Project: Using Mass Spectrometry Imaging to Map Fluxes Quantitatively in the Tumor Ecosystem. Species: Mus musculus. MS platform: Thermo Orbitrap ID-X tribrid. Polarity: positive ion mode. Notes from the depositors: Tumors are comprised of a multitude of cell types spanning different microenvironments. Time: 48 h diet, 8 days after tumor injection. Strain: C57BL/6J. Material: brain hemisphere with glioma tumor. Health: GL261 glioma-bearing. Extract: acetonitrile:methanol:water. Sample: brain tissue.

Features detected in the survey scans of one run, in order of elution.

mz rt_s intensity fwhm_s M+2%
277.095 810 4.8e3 26 -
125.071 810 4.0e3 21 -
296.888 810 4.0e3 10 -
434.855 810 3.9e3 8 -
202.892 810 3.8e3 8 -
115.086 810 3.6e3 20 -
152.107 810 2.2e3 29 -
203.082 810 1.4e3 14 -
282.840 812 5.5e4 8 -
274.865 812 4.3e4 28 -
338.806 812 2.7e4 10 -
334.803 812 1.6e4 8 -
284.838 812 1.1e4 8 -
340.804 812 6.8e3 8 -
382.796 812 6.5e3 10 -
276.863 812 6.2e3 24 -
252.877 812 4.5e3 18 -
238.907 812 3.5e3 12 -
434.759 812 2.8e3 22 -
216.868 814 2.9e4 14 -
312.821 814 2.5e4 26 -
300.812 814 1.8e4 16 -
420.752 814 1.2e4 10 -
298.808 814 7.1e3 12 -
390.770 814 6.8e3 8 -
218.866 814 6.8e3 16 -
290.833 814 6.0e3 8 -
89.060 814 5.0e3 20 -
520.708 814 4.7e3 8 -
274.860 814 4.6e3 12 -
216.864 814 4.5e3 10 -
482.752 814 4.5e3 8 -
422.750 814 3.9e3 8 -
195.123 814 3.6e3 35 -
202.228 814 3.5e3 32 -
476.718 814 2.6e3 14 -
338.799 814 2.2e3 8 -
298.813 816 6.2e4 14 -
354.780 816 3.0e4 16 -
176.871 816 1.8e4 10 -
130.159 816 1.1e4 14 -
176.870 816 9.7e3 8 -
356.778 816 9.7e3 16 -
398.770 816 8.3e3 16 -
498.726 816 6.8e3 12 -
438.724 816 4.4e3 16 -
536.682 816 4.1e3 14 -
500.724 816 3.5e3 12 -
468.705 816 3.5e3 14 -
113.071 816 3.4e3 10 -
560.727 816 3.3e3 12 -
660.683 816 3.3e3 12 -
550.689 816 3.2e3 16 -
400.768 816 3.0e3 14 -
454.698 816 2.9e3 14 -
315.084 816 2.3e3 22 -
538.680 816 2.1e3 8 -
698.639 816 1.8e3 12 -
203.223 816 1.5e3 18 -
460.770 816 1.4e3 8 -
370.754 818 2.9e4 14 -
232.842 818 2.9e4 12 -
316.786 818 2.6e4 14 -
254.881 818 1.5e4 18 -
292.837 818 1.5e4 18 -
372.752 818 1.3e4 14 -
180.871 818 1.3e4 10 -
414.744 818 1.2e4 14 -
436.726 818 8.3e3 16 -
131.118 818 7.7e3 8 -
234.840 818 7.7e3 12 -
315.933 818 6.7e3 28 -
576.700 818 4.9e3 12 -
86.060 818 4.7e3 12 -
416.742 818 4.2e3 14 -
676.657 818 3.9e3 12 -
123.080 818 3.8e3 22 -
516.698 818 3.7e3 12 -
243.981 818 3.7e3 16 -
104.037 818 3.6e3 18 -
614.656 818 3.3e3 10 -
552.656 818 3.2e3 8 -
110.060 818 3.1e3 48 -
476.744 818 3.0e3 12 -
318.784 818 2.9e3 12 -
376.788 818 2.4e3 12 -
194.877 818 2.3e3 14 -
98.060 818 2.1e3 29 -
662.681 818 2.0e3 8 -
636.638 818 1.7e3 10 -
196.133 818 1.4e3 20 -
328.795 820 4.3e4 18 -
514.700 820 7.5e3 12 -
452.700 820 7.4e3 12 -
123.100 820 4.2e3 20 -
234.872 820 3.8e3 18 -
146.165 820 3.4e3 39 -
96.044 820 3.3e3 20 -
578.699 820 2.5e3 10 -
297.922 820 2.5e3 16 -
388.774 820 2.4e3 14 -
179.035 820 2.4e3 16 -
628.664 820 2.3e3 8 -
204.088 820 2.1e3 14 -
492.692 820 2.1e3 10 -
430.749 820 2.0e3 12 -
812.602 820 2.0e3 10 -
616.654 820 1.9e3 12 -
750.601 820 1.5e3 10 -
146.137 820 1.5e3 16 -
109.101 820 1.3e3 28 -
158.961 822 5.3e4 16 -
96.928 822 3.7e4 16 -
144.980 822 2.3e4 10 -
252.879 822 1.3e4 16 -
330.793 822 1.2e4 16 -
466.707 822 7.5e3 14 -
290.834 822 7.2e3 14 -
96.927 822 7.1e3 20 -
312.862 822 6.3e3 20 -
428.751 822 5.2e3 16 -
328.788 822 3.7e3 14 -
598.683 822 2.9e3 16 -
424.715 822 2.7e3 10 -
504.663 822 2.7e3 8 -
366.751 824 1.7e4 18 -
406.743 824 8.6e3 18 -
72.081 824 7.2e3 10 -
368.749 824 6.4e3 18 -
450.733 824 6.1e3 18 -
422.717 824 5.2e3 14 -
350.818 824 4.5e3 16 -
566.663 824 4.3e3 12 -
273.922 824 3.6e3 22 -
544.713 824 3.4e3 14 -
650.646 824 3.1e3 16 -
642.671 824 3.0e3 10 -
612.689 824 2.9e3 16 -
580.670 824 2.8e3 12 -
115.086 824 2.8e3 16 -
488.688 824 2.4e3 14 -
250.843 824 2.3e3 16 -
596.715 824 1.8e3 14 -
193.143 824 1.5e3 20 -
350.777 826 1.9e4 22 -
138.091 826 1.5e4 48 -
130.159 826 1.0e4 10 -
229.047 826 8.7e3 32 -
504.759 826 8.3e3 16 -
114.091 826 6.5e3 32 -
542.715 826 6.5e3 16 -
352.775 826 6.5e3 20 -
179.060 826 5.4e3 16 -
170.118 826 4.8e3 30 -
99.055 826 4.7e3 12 -
141.051 826 3.9e3 16 -
132.102 826 3.8e3 20 -
408.741 826 3.3e3 16 -
388.762 826 2.6e3 14 -
452.731 826 2.3e3 16 -
160.181 826 2.1e3 20 -
430.845 826 1.9e3 18 -
85.076 826 1.4e3 16 -
212.092 828 2.1e4 14 -
466.803 828 1.4e4 18 -
488.785 828 1.1e4 14 -
178.975 828 8.1e3 22 -
314.819 828 7.2e3 22 -
526.741 828 7.0e3 12 -
177.975 828 6.9e3 28 -
80.049 828 5.8e3 12 -
89.060 828 5.5e3 14 -
312.850 828 5.0e3 18 -
163.133 828 4.4e3 26 -
564.697 828 4.0e3 16 -
161.050 828 3.5e3 10 -
468.801 828 3.3e3 12 -
506.757 828 3.3e3 12 -
350.806 828 2.8e3 12 -
114.055 828 2.4e3 26 -
90.055 828 2.1e3 38 -
172.097 828 2.0e3 24 -
132.965 828 1.9e3 37 -
332.331 828 1.9e3 26 -
762.640 828 1.6e3 16 -
97.040 828 1.5e3 44 -
176.956 828 1.2e3 16 -
88.076 830 5.6e3 10 -
116.002 830 5.4e3 14 -
116.071 830 4.5e3 20 -
664.748 830 4.0e3 10 -
126.055 830 3.5e3 26 -
105.045 830 3.5e3 22 -
318.829 830 3.4e3 12 -
702.705 830 2.5e3 8 -
642.767 830 2.4e3 8 -
151.087 830 1.9e3 58 -
140.082 830 1.2e3 20 -
214.927 832 4.8e4 24 -
428.847 832 2.1e4 14 -
450.829 832 1.8e4 10 -
296.847 832 1.2e4 12 -
510.767 832 8.1e3 10 -
492.785 832 6.3e3 8 -
292.904 832 4.6e3 24 -
604.811 832 4.4e3 10 -
274.894 832 4.2e3 20 -
113.107 832 3.9e3 28 -
470.803 832 3.4e3 12 -
104.037 832 3.3e3 22 -
124.039 832 2.5e3 64 -
75.055 832 2.0e3 74 -
160.097 832 1.8e3 44 -
193.998 834 5.8e4 24 -
412.873 834 3.7e4 14 -
235.966 834 3.7e4 127 -
236.950 834 3.4e4 42 -
434.855 834 2.5e4 10 -
258.891 834 2.3e4 12 -
390.891 834 2.0e4 8 -
130.159 834 1.6e4 34 -
454.829 834 1.6e4 8 -
414.849 834 1.4e4 8 -
352.928 834 1.3e4 8 -
588.837 834 1.3e4 14 -
257.978 834 1.3e4 129 -
456.837 834 1.3e4 8 -
131.118 834 1.2e4 20 -
626.792 834 1.1e4 10 -
472.811 834 1.1e4 10 -
275.988 834 1.1e4 24 -
432.847 834 1.0e4 8 -
86.060 834 9.0e3 12 -
100.076 834 8.7e3 18 -
103.075 834 8.5e3 30 -
476.811 834 8.5e3 12 -
190.107 834 8.4e3 20 -
436.831 834 8.3e3 14 -
158.154 834 7.9e3 22 -
280.873 834 7.8e3 16 -
566.855 834 7.3e3 6 -
612.782 834 7.2e3 12 -
494.793 834 7.2e3 6 -
296.876 834 7.2e3 12 -
83.060 834 7.1e3 51 -
139.018 834 7.0e3 24 -
236.934 834 6.9e3 6 -
195.123 834 6.8e3 20 -
434.846 834 6.6e3 10 -
102.055 834 6.0e3 20 -
74.060 834 5.9e3 12 -
171.149 834 5.8e3 60 -
516.803 834 5.6e3 12 -
199.180 834 5.2e3 50 -
299.004 834 5.2e3 8 -
612.796 834 4.9e3 16 -
147.113 834 4.8e3 36 -
115.123 834 4.8e3 14 -
152.082 834 4.7e3 20 -
156.077 834 4.7e3 8 -
478.819 834 4.7e3 10 -
336.868 834 4.6e3 6 -
452.805 834 4.6e3 14 -
590.801 834 4.6e3 14 -
198.001 834 4.6e3 6 -
414.863 834 4.5e3 14 -
120.024 834 4.5e3 16 -
334.831 834 4.0e3 12 -
123.080 834 3.9e3 26 -
69.033 834 3.5e3 26 -
91.054 834 3.3e3 24 -
179.060 836 7.6e3 10 -
112.050 836 6.5e3 18 -
80.049 836 6.3e3 10 -
610.819 836 5.1e3 22 -
128.071 836 5.1e3 129 -
139.087 836 1.6e3 32 -
113.071 838 4.0e3 24 -
220.931 838 3.8e3 12 -
134.012 838 3.8e3 20 -
151.061 838 3.3e3 28 -
75.100 838 2.9e3 8 -
632.801 838 2.8e3 14 -
302.855 838 2.1e3 10 -
107.070 838 2.0e3 34 -
153.091 838 1.9e3 52 -
314.886 838 1.7e3 20 -
98.984 840 3.3e4 28 -
259.966 840 2.5e4 127 -
121.086 840 8.4e3 24 -
114.091 840 6.4e3 14 -
277.972 840 6.1e3 26 -
99.055 840 4.7e3 14 -
86.096 840 4.3e3 54 -
84.044 840 4.2e3 24 -
105.055 840 4.2e3 34 -
132.102 840 4.2e3 14 -
103.956 840 4.0e3 24 -
173.081 840 3.9e3 34 -
143.040 840 3.6e3 18 -
96.044 840 3.5e3 24 -
155.070 840 3.1e3 48 -
74.060 840 3.0e3 16 -
152.071 840 2.9e3 18 -
129.066 840 2.6e3 54 -
137.050 840 2.5e3 18 -
100.039 840 2.3e3 38 -
78.009 840 2.2e3 67 -
242.284 840 2.1e3 62 -
98.071 840 2.0e3 18 -
634.778 840 1.7e3 20 -
220.932 842 6.1e3 28 -
88.076 842 5.6e3 22 -
111.055 842 4.7e3 14 -
176.963 842 3.2e3 26 -
253.977 842 2.6e3 86 -
590.813 842 2.2e3 20 -
456.828 842 2.0e3 28 -
124.087 842 1.9e3 20 -
279.981 842 1.7e3 30 -
217.997 842 1.2e3 12 -
259.975 842 1.2e3 12 -
198.950 844 2.4e4 24 -
141.051 844 6.1e3 56 -
191.091 844 5.0e3 26 -
126.055 844 4.2e3 14 -
125.071 844 3.7e3 10 -
123.100 844 3.3e3 28 -
115.087 844 3.2e3 26 -
634.764 844 2.2e3 24 -
427.378 844 2.1e3 52 -
792.791 844 1.9e3 14 -
189.123 844 1.8e3 12 -
462.845 844 1.8e3 36 -
393.920 846 7.9e3 123 -
202.925 846 6.8e3 54 -
116.002 846 6.6e3 18 -
116.071 846 4.9e3 16 -
132.102 846 4.4e3 10 -
97.991 846 4.2e3 40 -
147.113 846 3.8e3 12 -
170.118 846 3.4e3 20 -
105.070 846 2.9e3 28 -
120.066 846 1.9e3 18 -
134.081 846 1.3e3 8 -
186.076 846 1.1e3 12 -
182.081 846 1.0e3 12 -
157.028 848 7.3e3 40 -
158.154 848 6.6e3 32 -
103.075 848 5.6e3 8 -
111.055 848 5.6e3 18 -
770.809 848 5.4e3 62 -
163.133 848 4.2e3 14 -
123.040 848 3.5e3 34 -
113.107 848 3.4e3 12 -
151.097 848 3.3e3 24 -
109.076 848 3.2e3 22 -
90.055 848 3.2e3 32 -
258.932 848 2.3e3 105 -
102.091 848 2.1e3 32 -
106.086 848 1.9e3 44 -
276.893 848 1.8e3 18 -
168.102 848 1.4e3 28 -
614.806 848 1.3e3 14 -
174.077 848 1.3e3 16 -
314.927 848 1.3e3 16 -
298.874 848 1.3e3 18 -
212.092 850 3.5e4 22 -
128.954 850 8.1e3 24 -
190.107 850 6.8e3 12 -
278.980 850 3.1e3 58 -
235.963 850 2.7e3 123 -
98.060 850 2.7e3 36 -
137.046 850 2.4e3 34 -
396.891 850 2.2e3 18 -
182.077 850 1.8e3 30 -
115.069 850 1.7e3 78 -
143.082 850 1.6e3 46 -
134.012 852 4.8e3 34 -
130.086 852 4.2e3 28 -
175.039 852 2.0e3 60 -
148.060 852 1.8e3 24 -
516.832 852 1.4e3 20 -
102.013 852 1.4e3 30 -
120.024 854 6.1e3 22 -
139.018 854 4.9e3 18 -
152.056 854 1.9e3 14 -
155.081 854 1.2e3 18 -
161.050 856 7.2e3 38 -
136.021 856 1.8e3 22 -
132.102 858 4.4e3 12 -
143.040 858 3.7e3 12 -
137.050 858 3.6e3 74 -
91.054 858 3.2e3 20 -
750.805 858 2.8e3 99 -
352.922 858 1.8e3 36 -
191.091 860 5.8e3 34 -
126.055 860 3.9e3 16 -
172.116 860 3.1e3 12 -
436.860 860 1.3e3 12 -
